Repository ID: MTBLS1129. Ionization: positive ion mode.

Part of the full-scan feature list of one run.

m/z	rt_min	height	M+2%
218.151	0.08	2.0e4	-
218.148	0.18	1.9e4	-
218.151	0.22	1.9e4	-
218.148	0.33	2.9e4	-
288.923	0.33	1.3e4	-
165.046	0.38	9.4e3	-
118.121	0.41	2.0e5	-
100.110	0.41	1.6e4	-
218.151	0.43	1.6e4	-
218.151	0.48	1.7e4	-
218.148	0.50	1.7e4	-
214.918	0.52	1.2e6	-
84.958	0.52	1.1e6	1
344.877	0.52	2.1e5	-
238.884	0.52	1.2e5	-
298.042	0.52	1.2e5	-
232.927	0.52	1.0e5	-
279.093	0.52	7.9e4	-
241.979	0.52	4.9e4	-
316.053	0.52	4.0e4	-
88.950	0.52	3.2e4	-
198.939	0.52	2.2e4	-
77.036	0.52	1.8e4	-
88.020	0.52	1.5e4	-
100.110	0.52	1.4e4	-
350.833	0.52	1.3e4	-
220.871	0.52	1.1e4	-
259.989	0.52	9.7e3	-
134.118	0.56	5.3e4	-
218.151	0.73	2.1e4	-
236.073	0.79	4.6e4	-
214.918	1.02	1.2e6	-
84.959	1.02	1.2e6	-
298.044	1.02	1.3e5	-
238.884	1.02	1.2e5	-
232.928	1.02	1.1e5	-
279.094	1.02	7.8e4	-
316.053	1.02	4.2e4	-
88.951	1.02	3.5e4	-
362.886	1.02	2.6e4	-
77.037	1.02	2.0e4	-
198.940	1.02	2.0e4	-
231.907	1.02	1.4e4	-
236.073	1.03	4.7e4	-
165.047	1.30	9.5e3	-
236.070	1.40	4.3e4	-
177.951	1.51	1.1e4	-
214.917	1.52	1.2e6	-
84.959	1.52	1.1e6	-
344.877	1.52	2.2e5	-
298.043	1.52	1.2e5	-
238.884	1.52	1.1e5	-
232.928	1.52	1.0e5	-
279.094	1.52	7.0e4	-
213.983	1.52	5.9e4	-
88.951	1.52	3.5e4	-
362.887	1.52	2.9e4	-
77.037	1.52	2.2e4	-
198.939	1.52	1.7e4	-
318.877	1.52	1.4e4	-
100.110	1.52	1.4e4	-
220.873	1.52	1.1e4	-
280.093	1.52	9.0e3	-
236.070	1.53	4.8e4	-
255.942	1.53	9.6e3	-
236.073	1.56	4.4e4	-
173.078	1.68	8.7e3	-
124.086	1.91	1.2e4	-
247.167	1.91	1.4e4	-
217.101	2.00	1.2e4	-
214.918	2.02	1.2e6	-
84.959	2.02	1.1e6	-
344.877	2.02	2.2e5	-
232.928	2.02	1.0e5	-
298.042	2.02	9.6e4	-
316.053	2.02	3.2e4	-
88.950	2.02	2.9e4	-
198.938	2.02	2.0e4	-
77.037	2.02	1.4e4	-
318.878	2.02	1.4e4	-
220.872	2.02	1.2e4	-
350.834	2.02	1.2e4	-
259.988	2.02	1.1e4	-
280.094	2.02	9.9e3	-
100.110	2.02	9.9e3	-
272.933	2.02	9.5e3	-
255.942	2.03	1.3e4	-
236.070	2.08	1.3e4	-
217.104	2.11	2.9e4	-
255.945	2.12	1.2e4	-
230.141	2.13	2.2e5	-
165.049	2.15	8.8e3	-
255.942	2.17	1.2e4	-
255.945	2.24	1.3e4	-
360.019	2.27	2.4e4	-
298.097	2.27	1.8e4	-
255.942	2.29	1.3e4	-
261.130	2.30	4.3e4	-
230.141	2.31	1.0e4	-
160.987	2.35	1.0e4	-
577.260	2.38	1.0e4	-
236.073	2.39	8.7e3	-
165.046	2.41	9.5e3	-
305.158	2.44	5.8e4	2
283.175	2.44	1.4e4	-
272.933	2.50	1.1e4	-
214.918	2.52	1.2e6	-
84.959	2.52	1.1e6	-
232.928	2.52	1.0e5	-
298.042	2.52	8.2e4	-
241.979	2.52	4.7e4	-
88.951	2.52	3.0e4	-
198.939	2.52	2.2e4	-
188.918	2.52	1.6e4	-
318.877	2.52	1.4e4	-
220.873	2.52	1.3e4	-
280.096	2.52	1.1e4	-
77.038	2.52	1.0e4	-
100.110	2.52	1.0e4	-
259.990	2.52	9.2e3	-
167.013	2.52	2.7e4	-
255.945	2.52	1.6e4	-
130.158	2.55	9.9e3	-
349.182	2.56	5.9e4	2
327.201	2.56	2.2e4	-
344.227	2.56	1.6e4	-
272.936	2.60	9.8e3	-
255.942	2.62	1.4e4	-
393.208	2.66	3.4e4	-
388.253	2.66	2.0e4	-
371.224	2.66	1.1e4	-
147.092	2.69	2.5e4	-
215.125	2.69	2.2e4	-
336.192	2.69	1.0e4	-
330.201	2.70	1.2e4	-
432.277	2.75	2.3e4	4
437.235	2.75	2.4e4	3
272.933	2.76	1.1e4	-
343.127	2.76	2.6e4	-
184.003	2.78	2.3e4	-
255.945	2.79	1.4e4	-
245.135	2.79	1.5e4	-
272.936	2.81	1.1e4	-
476.304	2.83	1.4e4	-
481.261	2.83	1.3e4	-
151.035	2.84	9.9e3	-
214.918	3.02	1.3e6	-
84.959	3.02	1.1e6	-
186.922	3.02	2.2e5	-
344.877	3.02	2.2e5	-
232.928	3.02	1.0e5	-
298.043	3.02	7.1e4	-
279.093	3.02	6.9e4	-
241.979	3.02	4.1e4	-
88.951	3.02	3.3e4	-
362.887	3.02	2.9e4	-
316.053	3.02	2.2e4	-
198.940	3.02	2.2e4	-
188.919	3.02	1.6e4	-
350.832	3.02	9.3e3	-
280.093	3.02	8.9e3	-
239.966	3.02	9.7e3	-
272.933	3.04	1.1e4	-
123.040	3.10	1.6e4	-
243.206	3.11	1.6e4	-
273.169	3.14	3.7e4	-
239.088	3.15	2.2e5	1
229.141	3.15	2.1e4	-
173.080	3.15	9.4e3	-
217.107	3.16	1.7e4	-
272.933	3.18	1.1e4	-
97.992	3.19	7.2e4	-
272.933	3.24	1.1e4	-
259.203	3.26	2.3e4	-
203.063	3.26	1.7e4	-
299.111	3.30	3.9e4	-
315.076	3.30	1.1e4	-
240.150	3.35	3.0e4	-
279.096	3.36	9.9e3	-
82.014	3.38	1.0e4	-
203.064	3.42	2.5e4	-
304.247	3.47	1.1e4	-
142.978	3.50	5.2e4	-
331.209	3.50	2.3e4	-
214.918	3.52	1.1e6	-
84.959	3.52	1.1e6	-
186.922	3.52	2.0e5	-
344.877	3.52	1.9e5	-
232.928	3.52	9.3e4	-
279.095	3.52	6.1e4	-
298.042	3.52	5.3e4	-
241.979	3.52	3.7e4	-
88.951	3.52	3.3e4	-
188.918	3.52	1.5e4	-
318.877	3.52	1.4e4	-
255.945	3.52	1.6e4	-
239.966	3.53	9.1e3	-
218.212	3.54	5.0e4	-
218.151	3.58	9.8e3	-
239.969	3.60	9.0e3	-
